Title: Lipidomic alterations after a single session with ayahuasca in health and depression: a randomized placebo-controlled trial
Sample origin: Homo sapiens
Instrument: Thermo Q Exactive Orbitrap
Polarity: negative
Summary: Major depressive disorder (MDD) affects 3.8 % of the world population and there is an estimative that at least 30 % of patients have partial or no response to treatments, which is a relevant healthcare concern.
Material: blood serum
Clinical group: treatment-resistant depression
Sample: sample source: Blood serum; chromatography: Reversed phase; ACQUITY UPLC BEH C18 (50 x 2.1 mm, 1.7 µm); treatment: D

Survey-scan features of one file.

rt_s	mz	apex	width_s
556	176.9809	1.4e5	34
557	639.5681	4.3e5	10
557	866.5829	2.7e5	18
557	359.2076	1.3e5	4
557	146.0247	2.3e5	23
557	563.2761	2.2e5	8
557	116.9209	1.8e5	9
557	118.9182	1.7e5	34
557	461.2399	1.6e5	14
557	403.1965	1.1e5	4
558	660.3455	1.8e5	7
558	574.9653	1.5e5	6
558	643.5450	1.2e5	4
558	276.9427	1.2e5	9
559	173.0454	1.7e5	9
559	259.1187	1.6e5	5
559	361.0117	1.4e5	7
559	173.1182	1.3e5	10
559	182.9885	1.2e5	11
559	407.1861	1.0e5	3
560	137.0274	4.4e5	22
560	196.9942	1.9e5	40
560	285.2071	1.6e5	19
560	209.0042	1.4e5	9
560	311.9017	1.3e5	14
560	139.0765	1.2e5	5
560	437.2766	1.2e5	11
560	101.0608	1.5e5	52
560	122.0328	1.4e5	7
560	579.5350	1.4e5	7
560	229.1443	1.2e5	4
560	157.0355	1.0e5	4
561	495.3432	2.7e5	7
561	642.5422	2.6e5	9
561	126.9050	1.5e5	45
561	294.1792	1.4e5	7
561	391.3054	1.4e5	9
561	301.1293	1.2e5	9
562	361.1866	1.6e5	9
562	221.0665	1.3e5	17
562	421.2914	1.2e5	7
563	227.1653	2.0e5	22
563	126.9871	1.3e5	11
563	280.9743	1.2e5	7
563	287.9115	1.2e5	4
563	621.2988	2.7e5	48
563	157.0505	1.7e5	48
563	692.3372	1.7e5	14
563	449.0981	1.7e5	18
563	134.8651	1.4e5	8
563	486.3095	1.3e5	4
563	448.9968	1.2e5	4
564	778.5868	1.3e5	20
564	162.0196	1.2e5	6
564	141.0920	9.9e4	12
565	803.2625	1.4e5	15
565	767.2858	1.2e5	17
565	489.2675	1.0e5	12
565	268.9014	1.6e5	52
565	371.1707	1.5e5	26
565	356.9648	1.1e5	9
565	453.3942	9.9e4	9
566	217.0136	3.6e5	19
566	463.3279	2.3e5	29
566	479.3744	1.6e5	12
566	343.1761	1.4e5	9
566	186.1135	1.3e5	5
566	412.9502	1.3e5	4
566	479.3052	1.2e5	11
566	149.0094	1.1e5	5
566	387.2745	1.1e5	6
566	742.2975	9.7e4	7
566	163.0401	9.0e4	8
567	183.1026	2.6e5	59
567	336.9643	1.4e5	9
567	285.1343	9.8e4	5
567	209.0042	9.2e4	4
568	216.9944	3.9e5	25
568	473.3841	2.3e5	6
568	471.2915	2.0e5	6
568	283.1916	1.6e5	15
568	201.0305	1.3e5	10
568	418.9133	1.2e5	13
568	512.3296	1.1e5	6
568	287.1138	1.1e5	6
568	403.2333	1.1e5	6
568	393.2675	9.5e4	9
568	180.0665	1.9e5	28
568	681.3019	1.9e5	9
568	293.8912	1.7e5	10
568	387.3293	1.1e5	6
568	413.2191	9.7e4	6
569	563.2830	1.8e5	9
569	658.3729	1.7e5	22
569	535.3857	1.5e5	9
570	285.2707	1.4e5	11
570	227.0924	1.3e5	9
570	588.3063	1.5e5	11
570	204.0264	1.4e5	29
570	229.1444	1.4e5	9
